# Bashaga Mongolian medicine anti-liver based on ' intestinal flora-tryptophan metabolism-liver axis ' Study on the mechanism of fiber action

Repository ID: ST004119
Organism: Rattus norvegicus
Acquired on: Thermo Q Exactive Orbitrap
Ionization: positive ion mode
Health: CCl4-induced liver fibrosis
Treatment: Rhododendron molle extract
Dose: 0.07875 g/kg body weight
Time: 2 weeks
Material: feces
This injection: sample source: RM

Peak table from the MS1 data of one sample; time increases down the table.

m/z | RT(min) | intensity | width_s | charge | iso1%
143.1068 | 8.48 | 3.0e5 | 22 | - | -
157.1224 | 8.48 | 2.8e5 | 28 | - | -
418.7708 | 8.48 | 2.4e5 | 41 | - | -
155.1067 | 8.48 | 2.3e5 | 26 | - | -
330.2637 | 8.51 | 2.0e6 | 11 | - | -
464.3137 | 8.51 | 1.8e6 | 11 | 1 | 28
210.1327 | 8.51 | 1.4e6 | 11 | - | -
272.2583 | 8.51 | 1.0e6 | 11 | - | -
278.2196 | 8.51 | 6.2e5 | 22 | - | -
199.1694 | 8.51 | 5.5e5 | 11 | - | -
353.1774 | 8.51 | 5.5e5 | 11 | - | -
296.2302 | 8.51 | 4.2e5 | 22 | - | -
153.1275 | 8.51 | 3.7e5 | 15 | - | -
198.6249 | 8.51 | 3.6e5 | 11 | - | -
137.0962 | 8.51 | 2.7e5 | 22 | - | -
263.2007 | 8.51 | 2.3e5 | 15 | - | -
125.0963 | 8.51 | 1.8e5 | 22 | - | -
351.2506 | 8.55 | 1.8e6 | 15 | 1 | 19
322.2740 | 8.55 | 8.1e5 | 11 | - | -
717.3956 | 8.55 | 7.7e5 | 19 | 1 | 46
586.4156 | 8.55 | 6.4e5 | 9 | - | -
397.3467 | 8.55 | 5.6e5 | 30 | - | -
314.2874 | 8.55 | 5.2e5 | 13 | - | -
316.1830 | 8.55 | 5.1e5 | 26 | - | -
453.3575 | 8.55 | 4.6e5 | 15 | - | -
631.3586 | 8.55 | 4.2e5 | 33 | - | -
189.6194 | 8.55 | 2.7e5 | 19 | - | -
311.1851 | 8.55 | 2.3e5 | 26 | - | -
739.3750 | 8.55 | 2.2e5 | 19 | - | -
199.1805 | 8.55 | 2.0e5 | 104 | - | -
340.3573 | 8.55 | 1.9e5 | 26 | - | -
217.1589 | 8.55 | 1.9e5 | 11 | - | -
326.3780 | 8.55 | 1.7e5 | 35 | - | -
383.3668 | 8.55 | 1.6e5 | 13 | - | -
469.3296 | 8.59 | 6.1e5 | 15 | 1 | 37
286.2376 | 8.59 | 4.6e5 | 7 | - | -
418.2693 | 8.59 | 4.2e5 | 61 | - | -
394.3305 | 8.59 | 3.8e5 | 9 | - | -
251.2370 | 8.59 | 3.4e5 | 22 | - | -
485.3255 | 8.59 | 3.3e5 | 13 | - | -
